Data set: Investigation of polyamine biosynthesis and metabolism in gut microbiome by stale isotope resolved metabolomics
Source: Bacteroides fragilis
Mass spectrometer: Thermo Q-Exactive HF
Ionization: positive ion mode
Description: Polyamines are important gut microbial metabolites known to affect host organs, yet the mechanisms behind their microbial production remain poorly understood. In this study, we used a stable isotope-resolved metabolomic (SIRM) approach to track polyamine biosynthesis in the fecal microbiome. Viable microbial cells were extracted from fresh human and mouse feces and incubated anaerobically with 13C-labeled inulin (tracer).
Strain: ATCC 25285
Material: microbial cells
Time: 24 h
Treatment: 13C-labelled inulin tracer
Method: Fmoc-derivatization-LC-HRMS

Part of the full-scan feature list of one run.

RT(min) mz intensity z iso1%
0.06 297.0824 1.1e6 - -
0.14 114.0552 8.2e5 - -
0.16 121.0650 2.9e6 - -
0.16 119.0857 8.0e5 - -
0.17 149.0234 3.3e6 - -
0.17 115.1120 9.7e5 1 10
0.22 109.1015 8.8e5 - -
0.22 95.0860 8.0e5 - -
0.23 115.1119 9.7e5 - -
0.26 149.0234 3.4e6 - -
0.26 121.0650 3.0e6 - -
0.30 114.0555 8.4e5 - -
0.31 115.1120 9.3e5 - -
0.33 121.0650 2.9e6 - -
0.43 91.0547 2.3e6 - -
0.43 81.0705 9.1e5 - -
0.44 115.1120 9.5e5 - -
0.44 107.0495 8.5e5 - -
0.46 121.0650 2.8e6 - -
0.52 403.2326 9.7e5 - -
0.53 123.0793 1.7e6 - -
0.53 107.0495 8.0e5 - -
0.54 102.0917 1.2e6 - -
0.54 100.1124 1.2e6 - -
0.55 171.9931 6.4e6 1 4
0.55 131.9744 6.2e6 - -
0.55 247.9434 4.3e6 - -
0.55 200.9724 2.6e6 - -
0.55 223.9884 2.4e6 - -
0.55 100.0398 1.9e6 - -
0.55 101.0794 1.9e6 - -
0.55 86.0606 1.7e6 - -
0.55 275.8890 1.4e6 - -
0.55 98.0605 1.3e6 - -
0.55 161.9697 1.2e6 - -
0.55 156.9661 1.2e6 - -
0.55 114.0553 1.2e6 - -
0.55 246.9356 1.2e6 - -
0.55 303.8839 1.1e6 - -
0.56 102.0134 6.3e6 - -
0.56 176.9720 3.0e6 - -
0.56 186.9564 2.6e6 - -
0.56 84.9603 2.1e6 - -
0.56 114.9718 1.5e6 - -
0.56 199.9880 1.4e6 - -
0.56 169.9774 8.3e5 - -
0.56 197.0598 8.1e5 - -
0.58 125.9865 2.5e6 1 7
0.60 84.9603 2.3e6 - -
0.61 102.0134 7.8e6 - -
0.63 222.9610 8.2e5 - -
0.64 97.0080 1.9e6 - -
0.64 198.0010 1.7e6 - -
0.64 82.5377 1.3e6 - -
0.65 78.9977 1.8e6 - -
0.66 151.9498 8.1e5 - -
0.67 102.0134 7.7e6 - -
0.67 149.9529 1.3e6 - -
0.68 148.0186 3.7e6 - -
0.68 130.9666 3.0e6 - -
0.68 99.5316 2.7e6 - -
0.68 82.5377 1.4e6 - -
0.68 143.9969 1.1e6 - -
0.69 176.0135 2.5e6 1 6
0.69 100.5104 8.9e5 - -
0.70 84.9603 2.3e6 - -
0.70 106.9923 1.2e6 - -
0.71 90.5264 3.3e6 - -
0.71 97.0081 1.9e6 - -
0.72 125.9865 3.3e6 - -
0.72 163.0391 1.6e6 - -
0.72 207.9854 9.0e5 - -
0.73 101.0795 2.1e6 1 6
0.74 139.9822 9.1e5 - -
0.75 90.5264 2.8e6 - -
0.75 118.0866 2.4e6 1 6
0.75 130.1592 1.3e6 1 12
0.77 128.9510 8.4e5 - -
0.78 90.9771 8.3e5 - -
0.79 140.0682 2.2e6 1 5
0.80 122.0578 2.5e6 - -
0.80 110.0580 1.0e6 - -
0.81 196.9615 2.7e6 - -
0.81 104.1074 1.3e6 - -
0.81 157.1700 1.0e6 - -
0.81 224.9564 9.8e5 - -
0.81 220.9347 9.8e5 - -
0.82 288.9220 1.7e6 - -
0.82 168.9665 9.7e5 - -
0.85 217.0472 1.2e6 - -
0.86 104.0709 1.1e6 - -
0.88 122.0579 5.6e6 - -
0.88 114.0664 2.6e6 - -
0.88 301.1411 1.2e6 1 19
0.88 975.3173 9.1e5 2 131
0.89 600.8823 2.1e6 - -
0.89 226.9382 1.5e6 - -
0.89 635.3767 1.1e6 - -
0.90 668.8693 8.0e6 1 11
0.90 974.8128 7.3e6 1 16
0.90 940.8189 4.1e6 1 22
0.90 703.3645 2.5e6 1 9
0.90 907.3304 1.6e6 2 112
0.90 718.8369 1.2e6 1 18
0.90 650.8500 1.1e6 - -
0.90 880.8187 9.1e5 1 31
0.90 85.6484 8.5e5 - -
0.91 872.8314 6.9e6 1 17
0.91 737.3580 3.0e6 2 47
0.91 771.3521 2.9e6 2 143
0.91 805.3463 2.4e6 2 55
0.91 839.3401 2.3e6 2 135
0.91 873.3363 2.1e6 2 55
0.91 744.8446 2.0e6 1 21
0.91 669.3711 1.9e6 2 47
0.91 812.8309 1.7e6 1 22
0.91 676.8570 1.0e6 - -
0.91 78.0945 9.6e5 - -
0.91 948.8071 8.3e5 1 21
0.91 310.9128 8.3e5 - -
0.92 242.9255 7.1e6 1 4
0.92 446.8876 2.4e6 1 9
0.92 378.9001 2.3e6 1 11
0.92 228.1456 2.0e6 1 8
0.92 109.1241 1.9e6 - -
0.92 778.8375 1.6e6 - -
0.92 710.8498 1.5e6 - -
0.92 846.8246 1.4e6 1 18
0.92 214.1297 1.0e6 - -
0.92 786.8242 1.0e6 - -
0.93 136.0482 6.3e6 1 4
0.93 257.1008 3.3e6 1 15
0.93 130.0976 1.7e6 - -
0.93 941.3213 1.5e6 2 59
0.93 582.8623 1.2e6 - -
0.93 132.1132 1.1e6 - -
0.93 370.1596 1.1e6 - -
0.93 304.8733 1.0e6 - -
0.93 174.9380 8.6e5 - -
0.94 122.0579 4.7e6 1 8
0.94 118.0864 2.1e6 - -
0.94 110.0580 1.8e6 - -
0.95 139.0502 4.1e6 1 8
0.95 514.8751 1.4e6 - -
0.96 104.0710 2.6e6 - -
0.96 173.1398 1.6e6 - -
0.97 567.9227 7.1e6 1 11
0.97 635.9099 6.5e6 1 14
0.97 771.8854 6.1e6 1 9
0.97 114.0665 6.0e6 - -
0.97 703.8978 5.9e6 1 10
0.97 839.8746 4.4e6 - -
0.97 136.0618 4.0e6 - -
0.97 737.3735 2.8e6 - -
0.97 907.8624 2.5e6 - -
0.97 202.1802 2.1e6 1 15
0.97 669.3884 1.3e6 - -
0.97 975.8497 1.2e6 - -
0.97 737.8925 1.1e6 - -
0.98 235.1190 3.5e6 1 13
0.98 110.0604 2.6e6 - -
0.98 162.0501 1.4e6 - -
0.98 290.0861 1.4e6 - -
0.99 100.0761 7.4e6 - -
0.99 363.9603 7.1e6 1 7
0.99 86.0970 4.4e6 - -
0.99 772.9204 2.4e6 - -
0.99 840.9089 1.9e6 - -
0.99 311.9468 1.5e6 - -
0.99 312.0405 1.5e6 - -
0.99 126.0552 1.0e6 - -
0.99 908.8968 9.4e5 - -
0.99 265.9828 9.2e5 - -
1.00 500.9693 7.1e6 1 14
1.00 568.9567 6.5e6 1 12
1.00 636.9440 4.1e6 1 14
1.00 704.9316 3.0e6 1 16
1.00 705.9654 2.5e6 - -
1.00 268.1041 2.5e6 - -
1.00 773.9543 2.0e6 - -
1.00 124.0394 1.5e6 - -
1.00 197.0047 1.5e6 - -
1.00 227.9856 1.4e6 - -
1.00 181.0097 1.3e6 - -
1.00 156.9986 1.3e6 - -
1.00 208.0694 1.2e6 - -
1.00 346.0251 1.1e6 - -
1.00 841.9430 9.1e5 - -
1.00 166.0726 8.5e5 - -
1.01 432.9820 7.1e6 1 12
1.01 637.9779 4.2e6 1 16
1.01 118.0865 3.9e6 1 8
1.02 774.9880 1.6e6 - -
1.02 174.0139 1.4e6 - -
1.02 162.0138 1.1e6 - -
1.02 381.0621 1.0e6 - -
1.02 237.1347 8.5e5 - -
1.03 569.9907 5.5e6 1 14
1.03 502.0034 5.4e6 1 15
1.03 104.1074 5.3e6 - -
1.03 176.0659 3.9e6 - -
1.03 706.9998 3.6e6 1 18
1.03 210.0502 3.1e6 1 15
1.03 415.0466 1.3e6 - -
1.03 844.0090 9.8e5 - -
1.03 313.0746 9.3e5 - -
1.04 86.0606 3.5e6 - -
1.04 221.0897 2.3e6 - -
1.04 283.1053 2.0e6 - -
1.04 158.0636 1.9e6 - -
1.04 296.1517 1.8e6 - -
1.04 160.9954 1.7e6 - -
1.04 347.0590 1.7e6 - -
1.04 312.9809 1.6e6 - -
1.04 207.0741 1.0e6 - -
1.04 913.0304 9.5e5 - -
1.04 145.0295 8.0e5 - -
1.05 137.0459 5.4e6 - -
1.05 273.1321 2.2e6 - -
1.05 124.0395 2.0e6 - -
1.05 161.0185 1.8e6 - -
1.05 389.2539 1.4e6 3 55
1.05 427.2656 1.3e6 - -
1.05 177.9703 9.6e5 - -
1.05 288.1488 9.4e5 - -
1.05 287.0981 8.6e5 - -
1.06 639.0120 6.5e6 1 20
1.06 234.0850 4.3e6 - -
1.06 103.0546 4.2e6 - -
1.06 776.0212 3.9e6 1 27
1.06 275.0251 3.1e6 - -
1.06 281.1858 1.3e6 - -
1.06 585.0408 1.2e6 - -
1.06 298.0263 1.2e6 - -
1.06 363.2377 1.1e6 - -
1.06 450.0836 1.0e6 - -
1.06 152.0682 1.0e6 - -
1.06 168.0632 9.5e5 - -
1.06 140.0318 9.1e5 - -
1.07 129.0660 2.1e6 - -
1.07 409.1835 1.8e6 - -
1.07 230.1752 1.3e6 - -
1.07 342.8751 1.1e6 - -
1.07 586.9988 8.9e5 - -
1.08 708.0335 6.7e6 1 22
1.08 845.0428 4.6e6 1 32
1.08 160.0060 3.0e6 - -
1.08 371.0937 3.0e6 - -
1.08 410.0912 1.5e6 - -
1.08 365.1572 1.4e6 - -
1.08 523.0792 1.4e6 - -
1.08 321.2016 1.4e6 - -
1.08 758.0855 1.1e6 - -
1.08 133.0319 1.1e6 - -
1.08 448.0317 1.0e6 - -
1.08 495.1077 8.5e5 - -
1.08 191.1543 8.5e5 - -
1.08 381.2203 8.3e5 - -
1.09 86.0606 6.9e6 - -
1.09 300.1989 4.9e6 2 39
1.09 412.0339 3.9e6 - -
1.09 387.1248 3.7e6 1 19
1.09 311.0226 2.5e6 - -
1.09 453.2098 2.4e6 - -
1.09 344.2069 2.3e6 1 24
1.09 159.9919 2.2e6 - -
1.09 401.1412 2.0e6 - -
1.09 497.2361 1.8e6 1 24
1.09 621.0767 1.7e6 - -
1.09 309.1818 1.5e6 - -
1.09 657.3669 1.5e6 - -
1.09 557.9903 1.3e6 - -
1.09 386.0700 1.1e6 - -
1.09 347.4273 1.0e6 - -
1.09 449.9898 1.0e6 - -
1.09 249.0611 9.4e5 - -
1.09 169.0761 9.0e5 - -
1.09 565.0079 8.4e5 - -
1.09 137.1074 8.2e5 - -
1.10 569.3144 8.3e6 1 29
1.10 316.2119 8.0e6 - -
1.10 261.1310 7.0e6 1 11
1.10 284.1006 6.3e6 1 15
1.10 264.1319 4.4e6 1 14
1.10 335.1586 3.9e6 - -
1.10 613.3406 3.8e6 1 32
1.10 294.8611 3.6e6 - -
1.10 292.1921 3.5e6 - -
1.10 484.0680 3.0e6 1 20
1.10 292.4430 2.9e6 - -
1.10 304.1768 2.3e6 - -
1.10 206.1005 2.3e6 - -
1.10 340.1778 2.1e6 - -
1.10 391.4947 1.8e6 - -
1.10 373.1097 1.8e6 - -
1.10 452.2256 1.6e6 - -
1.10 131.0493 1.6e6 - -
1.10 388.1093 1.5e6 - -
1.10 427.5989 1.5e6 - -
1.10 164.1071 1.5e6 - -
1.10 265.0974 1.4e6 - -
1.10 313.7984 1.3e6 - -
1.10 541.2622 1.3e6 - -
1.10 386.1299 1.3e6 - -
1.10 278.1857 1.3e6 - -
1.10 391.7454 1.3e6 - -
1.10 302.1502 1.1e6 - -
1.10 273.0823 1.0e6 - -
1.10 225.1234 9.7e5 - -
1.10 256.1768 9.7e5 - -
1.10 372.2200 9.4e5 - -
1.10 561.1158 8.9e5 - -
1.10 240.1343 8.7e5 - -
1.11 357.2145 7.2e6 2 44
1.11 250.1163 5.9e6 1 12
1.11 227.0791 4.0e6 - -
1.11 285.1210 3.1e6 - -
1.11 290.5908 2.8e6 - -
1.11 311.1755 2.8e6 1 22
1.11 150.0584 2.7e6 - -
1.11 236.1006 2.4e6 - -
1.11 435.1252 2.1e6 - -
1.11 217.1047 1.8e6 - -
1.11 231.1128 1.7e6 - -
1.11 378.2023 1.5e6 - -
1.11 530.2971 1.5e6 - -
1.11 424.1067 1.4e6 - -
1.11 251.1371 1.4e6 - -
1.11 280.1857 1.4e6 3 53
1.11 420.1146 1.3e6 - -
1.11 322.1369 1.2e6 - -
1.11 370.0330 1.2e6 - -
1.11 308.5286 1.1e6 3 44
1.11 356.9615 1.1e6 - -
1.11 187.1442 1.1e6 - -
1.11 380.8857 1.1e6 - -
1.11 429.2354 1.1e6 - -
1.11 304.1927 1.0e6 - -
1.11 257.1802 9.8e5 - -
1.11 295.5299 9.7e5 - -
1.11 377.1783 9.7e5 - -
1.11 343.2099 9.6e5 - -
1.11 252.1659 9.4e5 - -
1.11 183.0917 9.1e5 - -
1.11 228.2323 8.8e5 - -
1.11 435.0362 8.4e5 - -
1.11 239.1490 8.0e5 - -
1.11 309.5363 8.0e5 - -
1.12 378.1449 7.8e6 - -
1.12 103.0547 7.1e6 - -
1.12 251.1503 6.2e6 - -
1.12 270.1925 6.2e6 1 15
1.12 332.8715 4.9e6 3 51
1.12 421.1092 3.8e6 1 19
1.12 318.1650 3.3e6 - -
1.12 145.0496 2.7e6 - -
1.12 209.1260 2.3e6 - -
1.12 477.2708 1.9e6 - -
1.12 267.0775 1.8e6 - -
1.12 212.1031 1.8e6 - -
1.12 314.1963 1.8e6 - -
1.12 197.0895 1.6e6 - -
1.12 146.0601 1.6e6 - -
1.12 170.1006 1.6e6 - -
1.12 245.1861 1.6e6 - -
1.12 125.0712 1.5e6 - -
1.12 256.1155 1.5e6 - -
1.12 356.7104 1.3e6 - -
1.12 285.1345 1.2e6 - -
1.12 263.6843 1.1e6 - -
1.12 370.2339 1.1e6 - -
1.12 421.2048 1.0e6 - -
1.12 325.1910 9.6e5 - -
1.12 279.1703 9.0e5 - -
1.12 299.1908 8.0e5 - -
1.13 298.1163 5.2e6 1 14
1.13 320.7001 4.7e6 - -
1.13 251.1003 4.2e6 - -
1.13 215.1391 3.2e6 - -
1.13 360.1922 3.2e6 1 21
1.13 279.1340 2.7e6 - -
1.13 402.1248 2.7e6 1 22
1.13 313.3972 2.6e6 - -
1.13 231.1705 2.5e6 - -
1.13 328.2030 2.2e6 - -
1.13 118.0654 1.8e6 - -
1.13 356.1369 1.7e6 - -
1.13 376.2231 1.6e6 - -
1.13 248.2221 1.6e6 - -
1.13 292.6937 1.5e6 - -
1.13 358.0986 1.4e6 - -
1.13 328.4537 1.2e6 - -
1.13 327.2013 1.2e6 - -
1.13 364.1861 1.1e6 - -
1.13 211.1328 1.0e6 - -
1.13 213.1234 9.6e5 - -
1.13 300.8498 9.6e5 - -
1.13 498.8040 9.4e5 2 51
1.13 115.0505 8.2e5 - -
1.14 265.1159 6.3e6 1 13
